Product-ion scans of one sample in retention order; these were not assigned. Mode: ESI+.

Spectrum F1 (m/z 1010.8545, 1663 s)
strong (>30%): 746.5720 1010.8434
medium (5-30%): 504.2045 522.3947 728.4446 747.2603 827.9849 949.7505 950.9067 951.8474 952.9616 991.8509
weak (<5%): 641.9827 774.7420 798.6966 825.8639 826.9638 923.0743 965.1662 966.9194 993.2267 994.0200

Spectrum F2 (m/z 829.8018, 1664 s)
strong (>30%): 523.8202 570.7341 571.3723
medium (5-30%): 569.8655 812.8194
weak (<5%): 524.6021 572.5023 812.1847

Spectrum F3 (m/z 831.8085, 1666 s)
strong (>30%): 570.6004 571.6177 572.6176
medium (5-30%): 523.5681 524.5661 525.5583 814.8281
weak (<5%): 549.5591 573.5288 575.5023 813.8762

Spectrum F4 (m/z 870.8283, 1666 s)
strong (>30%): 317.2605 351.2053 427.3220 569.7029 570.7285 571.3863 597.7981 607.7816 625.6551 799.6703 802.7897 811.0015 812.8030 823.7242
medium (5-30%): 300.1434 513.6797 551.8521 568.5601 596.5011 811.7431 825.1266 852.0082

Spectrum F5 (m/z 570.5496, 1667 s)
strong (>30%): 225.1417 272.2747
medium (5-30%): 121.0694 123.1166 135.0185 137.1521 149.0967 207.2449 254.2607 271.3072 299.2395 328.3381 496.5241
weak (<5%): 125.1507 151.1451 153.1572 158.1396 163.1003 253.2803 283.3290 310.3586 514.5963

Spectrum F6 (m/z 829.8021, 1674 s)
strong (>30%): 570.6590
medium (5-30%): 523.5349 569.7756 571.5459 572.5599 573.5519 574.5740 600.5961
weak (<5%): 524.6758 543.5376 544.5331 545.5533 546.5347 549.5942 550.5845 551.6007 552.6538 575.5539 599.6101 601.5961 812.8904

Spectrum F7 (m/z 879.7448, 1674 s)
strong (>30%): 597.5114 599.5331 623.5045 879.7510
medium (5-30%): 571.4893 573.5283 575.5239 577.5546 595.5021 601.5423 625.5289
weak (<5%): 551.6137 598.6693 600.5595 603.5309 624.3685 651.6849

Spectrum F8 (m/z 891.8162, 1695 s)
strong (>30%): 341.3544 605.6013
medium (5-30%): 268.3015 338.3067
weak (<5%): 415.8902 456.0378 598.9814 665.5798 814.6439

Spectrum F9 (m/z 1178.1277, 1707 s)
strong (>30%): 1178.1302
medium (5-30%): 130.9041
weak (<5%): 131.0155 131.1269 840.8299 1160.1188

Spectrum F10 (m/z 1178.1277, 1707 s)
strong (>30%): 841.0748 1160.3799 1161.4169 1162.3856
medium (5-30%): 605.8991 842.0703 914.1503

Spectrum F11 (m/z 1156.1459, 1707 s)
strong (>30%): 605.6013 606.6044
medium (5-30%): 268.3014 338.3072
weak (<5%): 269.3047 339.3104 587.5910 605.7457 1156.1459

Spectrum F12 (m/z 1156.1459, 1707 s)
strong (>30%): 605.6193 606.3006
medium (5-30%): 338.3315 1138.1097
weak (<5%): 268.3131 587.6421 1156.1549

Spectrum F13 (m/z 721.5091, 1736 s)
strong (>30%): 184.1092 364.3868 661.6108 663.7127 702.6980 703.8113
medium (5-30%): 353.2834 437.3260 482.7731 505.5061 577.2736 597.6038 618.6980 623.6352 633.4801 637.5419 647.5660 662.9734 664.4251 676.8040 698.5059 704.6585

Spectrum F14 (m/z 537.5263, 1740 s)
strong (>30%): 169.1193 225.2352 263.2990 281.2201 297.2498
medium (5-30%): 123.0816 125.0678 127.1518 141.1038 151.1161 155.1483 183.2032 193.1949 207.2344 239.2292 253.3191 279.8962 282.2774 309.3622 519.6149
weak (<5%): 111.1371 299.3414

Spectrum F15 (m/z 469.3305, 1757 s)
strong (>30%): 329.1955
medium (5-30%): 387.2826 409.3429 411.4075 451.3807 452.3709
weak (<5%): 171.0322 231.1183 252.2767 310.3232 319.0671 327.3908 329.8277 337.2440 351.3539 357.2622 370.9570 400.9187 408.3611 410.4957 423.6797 450.2130

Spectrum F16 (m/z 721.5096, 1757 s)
strong (>30%): 184.0284 397.3965 437.3644 639.4075 661.6923 663.4602 702.8531 703.9133
medium (5-30%): 185.1304 379.3301 438.2746 549.1926 573.6188 574.8126 580.3904 591.4422 597.5840 611.6955 623.6340 677.9940 686.8970 704.6724

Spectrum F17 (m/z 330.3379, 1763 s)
strong (>30%): 119.0712 210.1789 252.3050 272.2782
medium (5-30%): 75.9983 83.0386 228.2167 269.3205

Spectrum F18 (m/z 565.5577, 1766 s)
strong (>30%): 155.1407 281.2589 297.2839 309.2799
medium (5-30%): 113.0447 125.1073 127.1261 141.0460 165.1153 169.1202 183.1481 197.1557 211.1970 225.2559 239.1531 253.2561 257.2200 282.2811 291.2392 325.3147 327.3872 547.5603

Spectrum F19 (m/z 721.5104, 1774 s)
strong (>30%): 184.0595 364.4253 397.3042 571.2604 580.5505 597.5515 629.6342 639.2256 647.6530 652.8642 658.5839 661.4207 663.4946 702.7392 703.6324 704.7662
medium (5-30%): 185.0569 311.3094 371.1956 605.1191 623.4833 632.7947

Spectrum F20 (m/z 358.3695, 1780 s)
strong (>30%): 106.1412 341.3407
medium (5-30%): 200.9880 273.2238 275.2346 284.1790 300.3057 302.2451 315.3712 316.1500
weak (<5%): 108.1382

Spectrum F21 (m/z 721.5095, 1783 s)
strong (>30%): 184.0389 397.3237 437.2272 589.4487 597.5848 636.2060 639.0697 653.1103 661.0816 661.7588 663.4557 703.0035
medium (5-30%): 364.4348 366.3396 465.3561 495.5563 569.6467 581.1312 637.7070 673.5212 678.6134 679.6005

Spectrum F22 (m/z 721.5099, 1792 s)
strong (>30%): 183.9806 397.3622 437.3038 605.1579 639.0959 660.8234 661.7876 663.2699 702.9150 703.8066
medium (5-30%): 203.0594 364.3021 465.3879 479.4365 507.4495 554.5321 581.4803 597.5575 600.6790 623.4740 675.6824 704.5950

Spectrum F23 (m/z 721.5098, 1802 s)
strong (>30%): 184.1159 366.4290 437.4243 581.2177 636.1486 639.2861 653.1976 661.4880 663.2914 702.7280 703.6266 704.4679
medium (5-30%): 365.4211 397.4128 464.5058 554.0533 571.2309 575.6499 585.4219 604.8723 619.5362 647.8766

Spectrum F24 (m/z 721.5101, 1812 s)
strong (>30%): 184.0494 364.3956 397.3073 639.2652 663.6245 703.6396
medium (5-30%): 185.0269 365.3538 382.4387 437.2919 453.5286 463.4153 464.2923 585.5364 593.5275 597.4994 603.5110 637.9807 653.2880 654.3390 661.0560 702.7089

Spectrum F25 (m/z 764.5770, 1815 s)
strong (>30%): 663.4315 682.2845 696.2895 704.5192 745.8096 746.6328
medium (5-30%): 184.1213 247.2258 439.6878 521.5613 522.8569 576.5891 589.8937 623.3752 624.5724 645.1487 658.2335 705.3374 706.6333 713.1088 720.5487 747.7415

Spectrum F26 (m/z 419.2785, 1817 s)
strong (>30%): 149.0496 255.0322 269.0723 337.2857
medium (5-30%): 127.1166 275.0735 277.2975 293.2247 301.2510 303.1672 318.3264 359.1977 363.2552 377.0024 401.3934 402.4911
weak (<5%): 96.8786 245.0096 283.1724 321.2131 334.1012 365.0342

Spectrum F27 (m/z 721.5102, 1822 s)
strong (>30%): 184.0847 397.4409 639.3088 653.0819 661.5245 663.5698 675.6361 702.8216 703.7943
medium (5-30%): 364.6701 365.7722 385.2275 405.4274 437.3120 510.1006 535.4711 581.3959 601.6599 636.4567 644.8478 654.0718 662.6035

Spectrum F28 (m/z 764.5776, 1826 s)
strong (>30%): 745.8761 746.7126
medium (5-30%): 351.1335 382.4479 533.1555 561.3483 563.2396 575.6909 614.2084 649.6105 663.5729 679.4454 681.9455 682.5602 683.2173 684.8140 705.6891 706.5671 718.7537 721.1490 733.7897 747.6378

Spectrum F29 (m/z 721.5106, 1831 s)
strong (>30%): 184.0123 364.3026 397.2999 437.3884 464.3857 633.6057 639.0557 653.1701 660.8791 661.5521 677.5005 678.5562 702.8007 703.7343
medium (5-30%): 184.9727 438.2493 447.4439 469.5105 545.5400 593.3442 618.6746 619.6227

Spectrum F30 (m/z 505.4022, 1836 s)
strong (>30%): 387.2735 420.2521 423.1306 437.2325 445.3145 447.2864 487.5786
medium (5-30%): 252.9986 319.3698 362.1680 389.0684 399.4917 414.4033 421.0557 424.0931 446.3425 448.4625 449.3824 459.2511 486.4838 488.3375 496.4088

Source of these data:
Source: Homo sapiens
Acquired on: LTQ Orbitrap Velos
Study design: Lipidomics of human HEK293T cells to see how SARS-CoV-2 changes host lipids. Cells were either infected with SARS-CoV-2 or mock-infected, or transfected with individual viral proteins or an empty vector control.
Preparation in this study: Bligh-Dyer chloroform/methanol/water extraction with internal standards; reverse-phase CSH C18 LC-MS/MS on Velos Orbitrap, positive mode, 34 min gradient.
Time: 48 h
Strain: HEK293T
Material: cells
Treatment: viral protein S plasmid
Title: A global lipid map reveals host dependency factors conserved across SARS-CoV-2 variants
